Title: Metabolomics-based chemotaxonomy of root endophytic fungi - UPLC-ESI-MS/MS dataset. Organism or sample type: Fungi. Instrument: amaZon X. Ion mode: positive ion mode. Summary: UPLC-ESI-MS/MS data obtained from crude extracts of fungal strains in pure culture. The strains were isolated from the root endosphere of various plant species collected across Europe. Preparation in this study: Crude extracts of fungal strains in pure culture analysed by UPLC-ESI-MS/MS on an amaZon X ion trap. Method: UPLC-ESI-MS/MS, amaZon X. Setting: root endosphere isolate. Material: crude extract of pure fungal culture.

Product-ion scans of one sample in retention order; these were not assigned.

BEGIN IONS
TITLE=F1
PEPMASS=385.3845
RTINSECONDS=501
135.039 10
145.028 9
147.169 11
149.140 12
159.122 9
163.154 15
185.069 17
189.143 19
201.107 16
203.190 13
213.108 13
215.120 20
231.075 19
237.025 11
249.098 12
253.118 13
257.117 14
261.182 13
285.072 10
291.172 16
311.210 11
321.254 33
337.170 13
338.231 12
339.211 22
349.244 53
367.257 100
368.174 21
END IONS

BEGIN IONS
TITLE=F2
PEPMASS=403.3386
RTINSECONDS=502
147.065 3
163.074 4
177.117 3
199.145 7
201.197 4
203.203 5
205.140 3
208.091 3
225.136 3
235.168 4
245.132 3
259.144 3
273.137 3
281.236 3
291.206 5
307.193 3
321.228 5
326.179 3
337.215 10
339.228 11
340.201 3
349.256 16
350.137 5
357.186 3
367.230 66
368.235 14
385.237 100
386.261 23
END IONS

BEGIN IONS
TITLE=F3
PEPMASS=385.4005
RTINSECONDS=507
149.110 17
159.137 14
161.087 20
175.116 10
197.130 13
199.058 15
201.198 11
203.099 16
213.167 13
215.180 18
217.184 12
227.086 12
231.053 19
257.087 13
267.200 25
279.096 11
291.175 11
307.224 12
321.238 30
337.254 18
338.308 29
339.185 30
348.187 9
349.172 47
350.181 16
366.211 34
367.219 100
368.230 23
END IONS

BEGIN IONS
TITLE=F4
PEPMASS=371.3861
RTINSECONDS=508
113.037 2
197.131 6
223.175 5
237.156 6
241.136 64
242.138 11
265.190 3
279.171 2
289.233 3
293.102 2
307.177 43
308.181 14
309.152 6
317.140 10
318.174 4
323.184 2
335.165 61
336.151 21
353.140 100
354.176 19
END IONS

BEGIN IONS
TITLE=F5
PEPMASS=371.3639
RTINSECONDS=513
113.099 4
197.137 12
223.141 5
237.183 8
241.121 67
242.060 13
267.182 2
289.149 3
291.149 2
307.183 36
308.249 11
309.203 10
317.147 12
318.186 4
323.146 4
326.312 3
335.150 54
336.177 17
353.136 100
354.182 22
END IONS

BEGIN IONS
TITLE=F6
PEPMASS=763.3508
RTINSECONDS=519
335.116 3
351.090 3
363.216 3
367.188 4
381.266 3
391.148 3
393.170 100
394.159 12
395.141 2
417.129 3
419.136 3
437.196 14
438.173 4
451.126 2
591.293 2
609.066 3
701.279 3
709.401 2
717.351 3
725.303 5
726.399 3
726.806 3
727.391 5
728.258 3
743.299 22
744.305 14
745.291 21
746.316 7
END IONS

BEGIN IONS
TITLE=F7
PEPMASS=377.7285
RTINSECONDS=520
137.059 4
241.138 4
255.117 4
261.230 3
263.090 4
265.119 4
275.071 4
279.122 3
283.162 9
299.102 8
300.085 4
301.209 6
302.081 3
303.149 3
313.151 5
315.159 14
317.167 18
319.166 20
320.086 6
331.194 73
332.186 20
333.161 11
335.143 3
341.148 21
342.187 5
359.165 100
360.200 25
361.191 14
END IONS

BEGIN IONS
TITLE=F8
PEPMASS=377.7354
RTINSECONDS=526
263.092 5
265.163 6
275.144 14
279.147 5
283.146 8
287.094 6
291.109 5
293.150 10
299.113 6
301.168 5
303.157 7
305.210 7
313.188 11
315.192 7
317.173 10
318.218 7
319.142 19
320.113 5
331.172 89
332.213 19
333.197 15
341.164 16
342.141 6
343.202 8
349.116 5
359.164 100
360.192 26
361.140 28
END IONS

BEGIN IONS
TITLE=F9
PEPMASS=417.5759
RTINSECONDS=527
119.096 10
120.152 4
145.065 3
186.121 4
229.161 4
255.117 4
268.003 4
274.022 3
288.290 3
301.042 5
305.090 6
311.068 4
353.269 4
355.149 4
359.174 4
365.222 7
370.324 4
371.254 4
372.099 5
373.182 100
374.174 27
375.178 13
381.205 4
398.025 4
398.270 6
399.172 23
400.290 5
401.124 8
END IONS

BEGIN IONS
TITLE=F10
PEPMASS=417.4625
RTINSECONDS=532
229.153 10
237.091 3
265.074 4
266.082 5
267.111 5
339.180 2
359.088 2
373.186 100
374.171 21
375.232 9
382.271 3
389.108 5
390.147 2
397.115 3
398.689 2
399.146 11
400.283 4
401.196 2
END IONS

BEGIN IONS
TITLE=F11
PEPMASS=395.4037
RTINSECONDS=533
187.133 8
199.042 4
225.106 25
226.099 6
238.056 4
239.111 4
243.115 44
244.116 7
253.159 4
255.109 3
263.165 2
277.165 3
291.170 5
301.133 3
317.113 3
319.198 7
331.196 19
332.196 9
337.174 6
341.097 4
342.220 3
349.189 4
359.154 29
360.177 10
376.286 3
377.168 100
377.754 3
378.182 21
END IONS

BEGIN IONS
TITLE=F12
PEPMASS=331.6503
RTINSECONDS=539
235.240 2
247.060 4
259.112 36
260.052 3
261.172 28
262.069 4
263.061 3
263.261 3
273.158 5
275.038 12
276.050 3
287.170 7
288.143 6
289.258 7
298.163 11
299.101 7
300.116 2
303.194 24
304.101 3
313.146 100
314.145 35
315.197 4
316.173 13
END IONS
